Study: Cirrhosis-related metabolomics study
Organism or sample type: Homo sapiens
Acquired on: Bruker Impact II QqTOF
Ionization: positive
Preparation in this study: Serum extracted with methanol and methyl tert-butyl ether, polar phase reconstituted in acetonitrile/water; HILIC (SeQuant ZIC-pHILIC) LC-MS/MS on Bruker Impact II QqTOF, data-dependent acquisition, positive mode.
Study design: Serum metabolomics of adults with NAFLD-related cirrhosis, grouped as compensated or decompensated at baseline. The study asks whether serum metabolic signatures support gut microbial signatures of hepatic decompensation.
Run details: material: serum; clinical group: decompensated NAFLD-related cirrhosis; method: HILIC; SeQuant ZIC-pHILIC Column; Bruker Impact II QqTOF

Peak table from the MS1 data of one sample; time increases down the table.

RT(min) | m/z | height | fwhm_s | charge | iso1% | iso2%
28.02 | 329.210 | 5.3e2 | 2 | - | - | -
28.02 | 393.239 | 4.1e2 | 6 | - | - | -
28.05 | 211.169 | 1.1e3 | 55 | - | - | -
28.08 | 95.085 | 6.4e2 | 4 | - | - | -
28.12 | 428.279 | 5.3e2 | 6 | - | - | -
28.12 | 183.139 | 6.7e2 | 8 | - | - | -
28.14 | 231.088 | 5.6e2 | 3 | - | - | -
28.14 | 251.180 | 5.0e2 | 6 | - | - | -
28.15 | 294.206 | 3.6e2 | 2 | - | - | -
28.15 | 432.236 | 5.3e2 | 5 | - | - | -
28.17 | 329.004 | 5.7e2 | 4 | - | - | -
28.23 | 155.107 | 7.0e2 | 31 | - | - | -
28.23 | 315.233 | 6.4e2 | 5 | - | - | -
28.28 | 229.199 | 1.6e3 | 47 | - | - | -
28.29 | 200.165 | 1.4e3 | 19 | - | - | -
28.29 | 663.454 | 5.3e2 | 10 | - | - | -
28.30 | 177.055 | 7.5e2 | 13 | - | - | -
28.30 | 193.159 | 6.0e2 | 26 | - | - | -
28.30 | 109.101 | 5.3e2 | 20 | - | - | -
28.30 | 329.005 | 4.7e2 | 6 | - | - | -
28.30 | 205.087 | 3.7e2 | 5 | - | - | -
28.33 | 172.134 | 1.1e3 | 23 | - | - | -
28.33 | 269.247 | 6.1e2 | 11 | - | - | -
28.33 | 226.180 | 5.3e2 | 12 | - | - | -
28.34 | 115.112 | 7.8e2 | 28 | - | - | -
28.34 | 131.118 | 5.8e2 | 24 | - | - | -
28.43 | 294.951 | 8.6e2 | 25 | - | - | -
28.44 | 428.279 | 4.5e2 | 5 | - | - | -
28.46 | 329.210 | 6.2e2 | 8 | - | - | -
28.46 | 177.055 | 4.7e2 | 4 | - | - | -
28.49 | 246.206 | 1.7e3 | 43 | - | - | -
28.49 | 338.341 | 1.2e3 | 14 | - | - | -
28.49 | 269.247 | 7.9e2 | 8 | - | - | -
28.49 | 193.159 | 3.9e2 | 6 | - | - | -
28.52 | 315.231 | 1.4e3 | 96 | - | - | -
28.52 | 311.199 | 1.3e3 | 25 | - | - | -
28.53 | 185.082 | 8.7e2 | 9 | - | - | -
28.53 | 353.994 | 8.1e2 | 3 | - | - | -
28.53 | 166.966 | 4.5e2 | 3 | - | - | -
28.55 | 116.071 | 6.7e2 | 11 | - | - | -
28.55 | 125.072 | 5.8e2 | 13 | - | - | -
28.56 | 241.215 | 5.2e2 | 6 | - | - | -
28.58 | 269.211 | 5.3e2 | 6 | - | - | -
28.59 | 311.297 | 7.0e2 | 5 | - | - | -
28.59 | 393.239 | 4.3e2 | 5 | - | - | -
28.59 | 211.169 | 4.9e2 | 8 | - | - | -
28.60 | 79.075 | 5.6e2 | 7 | - | - | -
28.62 | 325.310 | 7.6e2 | 19 | - | - | -
28.62 | 435.253 | 5.0e2 | 6 | - | - | -
28.64 | 103.112 | 6.3e2 | 9 | - | - | -
28.68 | 311.295 | 9.5e2 | 5 | - | - | -
28.68 | 122.082 | 5.2e2 | 3 | - | - | -
28.68 | 136.061 | 4.8e2 | 9 | - | - | -
28.68 | 111.055 | 4.4e2 | 6 | - | - | -
28.70 | 329.210 | 6.6e2 | 10 | - | - | -
28.70 | 104.071 | 6.1e2 | 6 | - | - | -
28.71 | 297.242 | 5.2e2 | 16 | - | - | -
28.71 | 114.092 | 5.1e2 | 11 | - | - | -
28.73 | 268.014 | 5.9e2 | 17 | - | - | -
28.73 | 146.082 | 4.6e2 | 4 | - | - | -
28.74 | 255.232 | 5.8e2 | 8 | - | - | -
28.76 | 79.076 | 7.3e2 | 11 | - | - | -
28.77 | 758.571 | 4.3e2 | 4 | - | - | -
28.79 | 166.967 | 6.5e2 | 6 | - | - | -
28.81 | 283.261 | 1.0e3 | 16 | - | - | -
28.81 | 125.071 | 7.7e2 | 29 | - | - | -
28.81 | 90.055 | 6.4e2 | 15 | - | - | -
28.85 | 329.210 | 4.7e2 | 14 | - | - | -
28.87 | 227.200 | 5.3e2 | 5 | - | - | -
28.87 | 409.923 | 5.0e2 | 9 | - | - | -
28.90 | 325.309 | 7.1e2 | 19 | - | - | -
28.90 | 283.264 | 6.7e2 | 10 | - | - | -
28.90 | 416.216 | 3.5e2 | 7 | - | - | -
28.91 | 269.210 | 6.9e2 | 9 | - | - | -
28.93 | 164.971 | 1.3e3 | 16 | - | - | -
28.93 | 200.166 | 4.7e2 | 9 | - | - | -
28.94 | 255.231 | 6.2e2 | 9 | - | - | -
28.94 | 166.967 | 4.8e2 | 5 | - | - | -
28.94 | 185.083 | 4.4e2 | 9 | - | - | -
29.00 | 104.071 | 8.4e2 | 20 | - | - | -
29.00 | 122.082 | 6.5e2 | 24 | - | - | -
29.01 | 229.199 | 6.7e2 | 15 | - | - | -
29.04 | 86.096 | 6.8e2 | 10 | - | - | -
29.08 | 200.164 | 4.7e2 | 6 | - | - | -
29.09 | 72.080 | 8.4e2 | 3 | - | - | -
29.09 | 428.277 | 5.3e2 | 5 | - | - | -
29.09 | 496.341 | 5.3e2 | 6 | - | - | -
29.10 | 311.294 | 1.2e3 | 42 | - | - | -
29.10 | 432.238 | 8.0e2 | 44 | - | - | -
29.11 | 103.112 | 9.0e2 | 31 | - | - | -
29.11 | 663.454 | 6.9e2 | 39 | - | - | -
29.11 | 269.210 | 5.6e2 | 9 | - | - | -
29.11 | 84.081 | 5.3e2 | 4 | - | - | -
29.13 | 241.216 | 5.7e2 | 5 | - | - | -
29.13 | 111.055 | 4.4e2 | 4 | - | - | -
29.18 | 115.112 | 8.7e2 | 10 | - | - | -
29.18 | 758.566 | 3.9e2 | 10 | - | - | -
29.22 | 172.134 | 4.6e2 | 6 | - | - | -
29.23 | 255.231 | 8.2e2 | 16 | - | - | -
29.23 | 283.225 | 5.8e2 | 7 | - | - | -
29.23 | 90.055 | 4.6e2 | 4 | - | - | -
29.25 | 269.245 | 7.9e2 | 8 | - | - | -
29.25 | 681.476 | 6.2e2 | 4 | - | - | -
29.25 | 195.123 | 5.8e2 | 10 | - | - | -
29.25 | 155.107 | 4.5e2 | 4 | - | - | -
29.25 | 297.241 | 5.5e2 | 13 | - | - | -
29.25 | 86.096 | 5.1e2 | 4 | - | - | -
29.26 | 294.951 | 9.8e2 | 62 | - | - | -
29.26 | 403.096 | 3.7e2 | 7 | - | - | -
29.29 | 522.950 | 9.7e2 | 96 | - | - | -
29.31 | 329.208 | 5.3e2 | 8 | - | - | -
29.32 | 212.096 | 4.3e2 | 5 | - | - | -
29.35 | 211.169 | 6.2e2 | 11 | - | - | -
29.37 | 311.297 | 1.1e3 | 9 | - | - | -
29.37 | 433.240 | 5.7e2 | 6 | - | - | -
29.38 | 200.165 | 4.8e2 | 9 | - | - | -
29.39 | 415.211 | 1.3e3 | 32 | 1 | 34 | -
29.40 | 269.248 | 8.0e2 | 37 | - | - | -
29.44 | 325.312 | 6.3e2 | 8 | - | - | -
29.50 | 185.082 | 4.0e2 | 4 | - | - | -
29.51 | 255.234 | 6.9e2 | 5 | - | - | -
29.51 | 104.071 | 6.0e2 | 13 | - | - | -
29.51 | 433.240 | 4.6e2 | 4 | - | - | -
29.52 | 297.279 | 1.1e3 | 22 | - | - | -
29.53 | 121.123 | 9.6e2 | 55 | - | - | -
29.54 | 90.055 | 6.8e2 | 30 | - | - | -
29.55 | 172.132 | 4.2e2 | 4 | - | - | -
29.56 | 211.169 | 6.2e2 | 8 | - | - | -
29.57 | 130.087 | 5.1e2 | 5 | - | - | -
29.57 | 255.195 | 5.1e2 | 6 | - | - | -
29.57 | 269.210 | 5.0e2 | 9 | - | - | -
29.57 | 123.056 | 4.0e2 | 5 | - | - | -
29.59 | 416.217 | 5.3e2 | 7 | - | - | -
29.59 | 758.565 | 3.7e2 | 3 | - | - | -
29.60 | 329.210 | 5.9e2 | 16 | - | - | -
29.61 | 107.967 | 4.7e2 | 13 | - | - | -
29.61 | 200.165 | 4.5e2 | 4 | - | - | -
29.61 | 205.086 | 4.4e2 | 7 | - | - | -
29.61 | 136.063 | 3.9e2 | 7 | - | - | -
29.63 | 325.309 | 8.1e2 | 51 | - | - | -
29.63 | 122.096 | 6.2e2 | 14 | - | - | -
29.67 | 255.193 | 4.8e2 | 5 | - | - | -
29.67 | 213.185 | 4.1e2 | 5 | - | - | -
29.67 | 212.093 | 5.4e2 | 12 | - | - | -
29.67 | 185.082 | 4.3e2 | 9 | - | - | -
29.69 | 229.199 | 5.7e2 | 19 | - | - | -
29.69 | 205.086 | 4.8e2 | 13 | - | - | -
29.70 | 172.133 | 5.0e2 | 5 | - | - | -
29.70 | 345.205 | 4.9e2 | 11 | - | - | -
29.71 | 272.969 | 2.5e3 | 112 | - | - | -
29.71 | 232.090 | 4.4e2 | 6 | - | - | -
29.72 | 416.213 | 5.6e2 | 4 | - | - | -
29.74 | 255.231 | 8.8e2 | 70 | - | - | -
29.74 | 72.080 | 7.5e2 | 41 | - | - | -
29.75 | 420.329 | 5.2e2 | 15 | - | - | -
29.75 | 339.325 | 5.2e2 | 12 | - | - | -
29.76 | 145.134 | 4.9e2 | 4 | - | - | -
29.76 | 128.082 | 3.5e2 | 6 | - | - | -
29.78 | 126.055 | 4.9e2 | 6 | - | - | -
29.79 | 251.990 | 4.9e2 | 4 | - | - | -
29.79 | 147.114 | 4.4e2 | 4 | - | - | -
29.79 | 433.238 | 4.4e2 | 9 | - | - | -
29.81 | 255.196 | 7.1e2 | 9 | - | - | -
29.87 | 297.278 | 1.3e3 | 87 | - | - | -
29.87 | 200.164 | 7.0e2 | 10 | - | - | -
29.87 | 241.215 | 5.5e2 | 6 | - | - | -
29.87 | 329.212 | 5.3e2 | 7 | - | - | -
29.87 | 79.075 | 8.8e2 | 60 | - | - | -
29.87 | 107.967 | 5.7e2 | 4 | - | - | -
29.89 | 113.061 | 4.6e2 | 9 | - | - | -
29.89 | 144.103 | 4.1e2 | 15 | - | - | -
29.91 | 311.200 | 1.1e3 | 45 | - | - | -
29.93 | 205.086 | 5.2e2 | 7 | - | - | -
29.93 | 147.077 | 4.9e2 | 6 | - | - | -
29.94 | 145.134 | 5.0e2 | 13 | - | - | -
30.01 | 681.484 | 1.1e3 | 64 | - | - | -
30.03 | 211.169 | 5.9e2 | 25 | - | - | -
30.03 | 155.106 | 5.3e2 | 12 | - | - | -
30.04 | 200.166 | 6.2e2 | 11 | - | - | -
30.05 | 329.209 | 6.0e2 | 14 | - | - | -
30.08 | 313.143 | 1.4e3 | 56 | - | - | -
30.08 | 205.086 | 6.0e2 | 24 | - | - | -
30.12 | 416.216 | 6.4e2 | 23 | - | - | -
30.12 | 126.056 | 5.1e2 | 4 | - | - | -
30.14 | 420.330 | 5.9e2 | 18 | - | - | -
30.14 | 121.123 | 5.6e2 | 4 | - | - | -
30.14 | 283.226 | 4.6e2 | 4 | - | - | -
30.18 | 311.294 | 1.0e3 | 59 | - | - | -
30.18 | 172.133 | 7.3e2 | 32 | - | - | -
30.18 | 345.205 | 5.3e2 | 6 | - | - | -
30.19 | 111.056 | 6.7e2 | 18 | - | - | -
30.22 | 297.241 | 8.1e2 | 24 | - | - | -
30.22 | 91.055 | 5.9e2 | 4 | - | - | -
30.23 | 130.086 | 5.3e2 | 6 | - | - | -
30.24 | 229.200 | 9.3e2 | 8 | - | - | -
30.24 | 269.211 | 6.7e2 | 55 | - | - | -
30.25 | 136.062 | 6.4e2 | 16 | - | - | -
30.25 | 199.170 | 5.2e2 | 5 | - | - | -
30.25 | 664.456 | 4.8e2 | 13 | - | - | -
30.26 | 123.056 | 5.7e2 | 6 | - | - | -
30.27 | 213.185 | 4.9e2 | 5 | - | - | -
30.27 | 171.102 | 4.5e2 | 7 | - | - | -
30.27 | 213.147 | 4.2e2 | 10 | - | - | -
30.28 | 403.091 | 7.0e2 | 34 | - | - | -
30.28 | 185.082 | 6.0e2 | 19 | - | - | -
30.29 | 339.343 | 4.6e2 | 5 | - | - | -
30.31 | 111.055 | 5.9e2 | 13 | - | - | -
30.31 | 329.210 | 5.3e2 | 15 | - | - | -
30.32 | 388.253 | 4.9e2 | 6 | - | - | -
30.34 | 123.056 | 5.5e2 | 6 | - | - | -
30.37 | 135.102 | 7.9e2 | 24 | - | - | -
30.37 | 211.168 | 5.4e2 | 17 | - | - | -
30.37 | 155.107 | 4.9e2 | 6 | - | - | -
30.37 | 682.485 | 3.8e2 | 8 | - | - | -
30.39 | 146.082 | 6.6e2 | 7 | - | - | -
30.39 | 241.215 | 5.9e2 | 9 | - | - | -
30.39 | 147.114 | 5.9e2 | 10 | - | - | -
30.41 | 251.184 | 5.2e2 | 8 | - | - | -
30.41 | 130.087 | 4.6e2 | 7 | - | - | -
30.43 | 420.330 | 5.2e2 | 8 | - | - | -
30.43 | 331.288 | 3.9e2 | 6 | - | - | -
30.43 | 345.205 | 6.5e2 | 11 | - | - | -
30.43 | 241.180 | 4.9e2 | 14 | - | - | -
30.46 | 171.101 | 6.4e2 | 3 | - | - | -
30.46 | 359.316 | 6.3e2 | 18 | - | - | -
30.46 | 126.056 | 6.2e2 | 19 | - | - | -
30.47 | 282.101 | 6.2e2 | 5 | - | - | -
30.47 | 102.127 | 4.5e2 | 7 | - | - | -
30.48 | 152.082 | 5.1e2 | 12 | - | - | -
30.50 | 433.242 | 6.4e2 | 23 | - | - | -
30.51 | 681.485 | 1.2e3 | 35 | - | - | -
30.53 | 144.102 | 6.0e2 | 38 | - | - | -
30.54 | 191.164 | 2.1e3 | 52 | - | - | -
30.54 | 115.087 | 4.8e2 | 8 | - | - | -
30.55 | 210.086 | 5.1e2 | 8 | - | - | -
30.58 | 664.458 | 5.1e2 | 7 | - | - | -
30.58 | 344.227 | 4.1e2 | 13 | - | - | -
30.59 | 145.134 | 6.3e2 | 12 | - | - | -
30.59 | 109.076 | 6.2e2 | 26 | - | - | -
30.59 | 124.087 | 5.2e2 | 4 | - | - | -
30.59 | 522.951 | 5.0e2 | 6 | - | - | -
30.61 | 433.240 | 8.2e2 | 8 | - | - | -
30.61 | 340.034 | 5.4e2 | 15 | - | - | -
30.62 | 113.060 | 5.2e2 | 6 | - | - | -
30.63 | 200.165 | 6.8e2 | 24 | - | - | -
30.63 | 628.376 | 5.8e2 | 42 | - | - | -
30.63 | 314.270 | 5.3e2 | 11 | - | - | -
30.63 | 364.045 | 5.1e2 | 9 | - | - | -
30.63 | 147.114 | 5.0e2 | 9 | - | - | -
30.63 | 283.225 | 4.8e2 | 17 | - | - | -
30.64 | 115.112 | 1.2e3 | 24 | - | - | -
30.64 | 723.933 | 6.2e2 | 12 | - | - | -
30.64 | 113.060 | 5.2e2 | 6 | - | - | -
30.64 | 203.093 | 4.4e2 | 7 | - | - | -
30.64 | 153.067 | 6.6e2 | 3 | - | - | -
30.64 | 388.252 | 6.2e2 | 13 | - | - | -
30.64 | 329.210 | 5.7e2 | 15 | - | - | -
30.64 | 185.154 | 5.6e2 | 6 | - | - | -
30.68 | 311.294 | 1.0e3 | 39 | - | - | -
30.68 | 172.133 | 5.8e2 | 50 | - | - | -
30.69 | 268.014 | 1.2e3 | 18 | - | - | -
30.69 | 205.086 | 6.9e2 | 15 | - | - | -
30.69 | 115.087 | 5.9e2 | 13 | - | - | -
30.69 | 144.982 | 5.5e2 | 13 | - | - | -
30.69 | 347.196 | 4.7e2 | 7 | - | - | -
30.72 | 144.102 | 6.0e2 | 38 | - | - | -
30.72 | 163.133 | 4.8e2 | 11 | - | - | -
30.73 | 241.003 | 1.7e3 | 180 | - | - | -
30.73 | 130.087 | 7.0e2 | 19 | - | - | -
30.73 | 115.070 | 5.1e2 | 12 | - | - | -
30.75 | 91.054 | 7.5e2 | 22 | - | - | -
30.75 | 359.318 | 6.3e2 | 9 | - | - | -
30.78 | 150.092 | 1.7e3 | 21 | - | - | -
30.78 | 123.056 | 8.0e2 | 40 | - | - | -
30.79 | 420.326 | 5.7e2 | 18 | - | - | -
30.79 | 185.117 | 4.5e2 | 6 | - | - | -
30.80 | 141.114 | 7.1e2 | 38 | - | - | -
30.81 | 241.179 | 4.9e2 | 17 | - | - | -
30.82 | 126.056 | 5.6e2 | 12 | - | - | -
30.82 | 251.184 | 4.3e2 | 8 | - | - | -
30.82 | 522.950 | 4.2e2 | 7 | - | - | -
30.85 | 147.113 | 6.1e2 | 9 | - | - | -
30.87 | 102.128 | 5.4e2 | 11 | - | - | -
30.87 | 561.308 | 4.5e2 | 7 | - | - | -
30.88 | 109.076 | 6.9e2 | 28 | - | - | -
30.88 | 339.344 | 6.0e2 | 10 | - | - | -
30.88 | 119.087 | 4.9e2 | 13 | - | - | -
30.89 | 325.310 | 8.0e2 | 115 | - | - | -
30.89 | 113.060 | 5.4e2 | 17 | - | - | -
30.92 | 297.244 | 6.2e2 | 17 | - | - | -
30.92 | 117.091 | 5.3e2 | 3 | - | - | -
30.92 | 229.198 | 4.9e2 | 8 | - | - | -
30.92 | 239.150 | 7.1e2 | 9 | - | - | -
30.92 | 345.205 | 6.3e2 | 34 | - | - | -
30.95 | 210.087 | 6.4e2 | 33 | - | - | -
30.95 | 269.210 | 6.0e2 | 20 | - | - | -
30.95 | 232.091 | 5.3e2 | 15 | - | - | -
30.98 | 420.333 | 5.5e2 | 12 | - | - | -
30.98 | 347.197 | 4.6e2 | 9 | - | - | -
31.00 | 146.081 | 7.3e2 | 44 | - | - | -
31.00 | 231.087 | 2.7e3 | 234 | - | - | -
31.03 | 200.165 | 6.7e2 | 19 | - | - | -
31.03 | 344.226 | 6.4e2 | 23 | - | - | -
31.03 | 664.456 | 5.5e2 | 9 | - | - | -
31.03 | 255.233 | 4.5e2 | 12 | - | - | -
31.03 | 128.081 | 4.7e2 | 9 | - | - | -
31.05 | 696.926 | 8.9e2 | 54 | - | - | -
31.05 | 241.216 | 4.7e2 | 12 | - | - | -
31.06 | 163.134 | 5.5e2 | 10 | - | - | -
31.07 | 723.936 | 8.3e2 | 62 | - | - | -
31.10 | 115.070 | 6.0e2 | 33 | - | - | -
31.13 | 153.066 | 5.2e2 | 8 | - | - | -
31.13 | 211.168 | 6.2e2 | 12 | - | - | -
31.13 | 203.093 | 4.6e2 | 18 | - | - | -
31.15 | 628.375 | 5.7e2 | 28 | - | - | -
31.16 | 344.223 | 5.7e2 | 10 | - | - | -
31.18 | 311.201 | 1.0e3 | 10 | - | - | -
31.18 | 376.342 | 6.2e2 | 13 | - | - | -
31.18 | 227.164 | 5.6e2 | 2 | - | - | -
31.19 | 282.100 | 8.3e2 | 18 | - | - | -
31.19 | 433.241 | 8.1e2 | 43 | - | - | -
31.19 | 331.284 | 9.0e2 | 41 | - | - | -
31.22 | 251.185 | 6.5e2 | 7 | - | - | -
31.22 | 159.066 | 5.9e2 | 5 | - | - | -
31.22 | 239.147 | 4.9e2 | 7 | - | - | -
31.23 | 128.081 | 6.9e2 | 9 | - | - | -
31.23 | 185.154 | 6.2e2 | 6 | - | - | -
31.23 | 155.107 | 5.2e2 | 8 | - | - | -
31.25 | 432.238 | 1.9e3 | 98 | - | - | -
31.25 | 628.374 | 7.5e2 | 8 | - | - | -
31.25 | 309.226 | 6.1e2 | 11 | - | - | -
31.25 | 420.330 | 5.7e2 | 14 | - | - | -
31.25 | 331.282 | 9.5e2 | 24 | - | - | -
31.25 | 269.246 | 7.4e2 | 44 | - | - | -
31.25 | 73.065 | 6.8e2 | 17 | - | - | -
31.25 | 102.128 | 6.6e2 | 9 | - | - | -
31.25 | 229.199 | 6.0e2 | 20 | - | - | -
31.29 | 130.064 | 5.5e2 | 18 | - | - | -
31.29 | 251.989 | 5.5e2 | 6 | - | - | -
31.29 | 115.087 | 5.1e2 | 9 | - | - | -
31.29 | 171.101 | 4.2e2 | 9 | - | - | -
31.32 | 152.082 | 6.3e2 | 11 | - | - | -
31.32 | 255.232 | 5.5e2 | 36 | - | - | -
31.32 | 163.075 | 5.2e2 | 8 | - | - | -
31.32 | 347.196 | 5.1e2 | 15 | - | - | -
31.32 | 272.970 | 4.8e2 | 14 | - | - | -
31.33 | 163.134 | 6.3e2 | 12 | - | - | -
31.33 | 203.093 | 5.0e2 | 4 | - | - | -
31.33 | 113.059 | 4.6e2 | 13 | - | - | -
31.36 | 297.278 | 8.1e2 | 18 | - | - | -
31.36 | 297.241 | 7.1e2 | 41 | - | - | -
31.36 | 311.291 | 5.7e2 | 5 | - | - | -
31.39 | 146.082 | 7.1e2 | 22 | - | - | -
31.42 | 297.280 | 9.0e2 | 18 | - | - | -
31.42 | 136.062 | 1.1e3 | 7 | - | - | -
31.42 | 241.215 | 4.4e2 | 14 | - | - | -
31.42 | 664.451 | 4.1e2 | 7 | - | - | -
31.46 | 388.254 | 6.0e2 | 10 | - | - | -
31.46 | 364.047 | 4.9e2 | 16 | - | - | -
31.49 | 109.076 | 6.7e2 | 11 | - | - | -
31.49 | 344.227 | 5.6e2 | 18 | - | - | -
31.49 | 269.211 | 4.9e2 | 7 | - | - | -
31.49 | 376.341 | 4.9e2 | 6 | - | - | -
31.49 | 696.925 | 7.6e2 | 43 | - | - | -
31.49 | 255.197 | 5.1e2 | 6 | - | - | -
31.52 | 311.294 | 8.3e2 | 48 | - | - | -
31.52 | 368.066 | 6.2e2 | 40 | - | - | -
31.52 | 239.148 | 6.0e2 | 15 | - | - | -
31.52 | 144.102 | 4.7e2 | 21 | - | - | -
31.52 | 331.285 | 9.2e2 | 13 | - | - | -
31.52 | 420.331 | 7.0e2 | 32 | - | - | -
31.52 | 229.199 | 5.9e2 | 27 | - | - | -
31.52 | 154.061 | 5.6e2 | 17 | - | - | -
31.54 | 115.070 | 1.1e3 | 22 | - | - | -
31.54 | 171.102 | 4.4e2 | 8 | - | - | -
31.56 | 344.223 | 6.5e2 | 7 | - | - | -
31.56 | 347.194 | 5.5e2 | 8 | - | - | -
31.57 | 155.107 | 5.5e2 | 19 | - | - | -
31.58 | 403.092 | 1.2e3 | 94 | - | - | -
31.58 | 388.253 | 5.6e2 | 19 | - | - | -
31.58 | 345.204 | 5.5e2 | 25 | - | - | -
31.58 | 297.243 | 5.1e2 | 6 | - | - | -
31.58 | 147.113 | 6.0e2 | 22 | - | - | -
31.61 | 113.060 | 6.8e2 | 21 | - | - | -
31.61 | 251.989 | 6.5e2 | 41 | - | - | -
31.61 | 309.227 | 3.9e2 | 7 | - | - | -
31.62 | 432.280 | 5.2e2 | 7 | - | - | -
31.63 | 696.932 | 7.7e2 | 7 | - | - | -
31.63 | 141.114 | 7.4e2 | 39 | - | - | -
31.63 | 561.311 | 5.3e2 | 25 | - | - | -
31.65 | 331.283 | 1.2e3 | 33 | - | - | -
31.65 | 144.103 | 4.9e2 | 6 | - | - | -
31.65 | 382.082 | 4.7e2 | 9 | - | - | -
31.71 | 89.060 | 5.6e2 | 8 | - | - | -
31.72 | 433.238 | 6.0e2 | 13 | - | - | -
31.73 | 73.065 | 8.4e2 | 14 | - | - | -
31.73 | 110.060 | 6.4e2 | 17 | - | - | -
31.73 | 119.088 | 5.8e2 | 16 | - | - | -
31.74 | 203.092 | 4.6e2 | 15 | - | - | -
31.77 | 154.062 | 5.9e2 | 9 | - | - | -
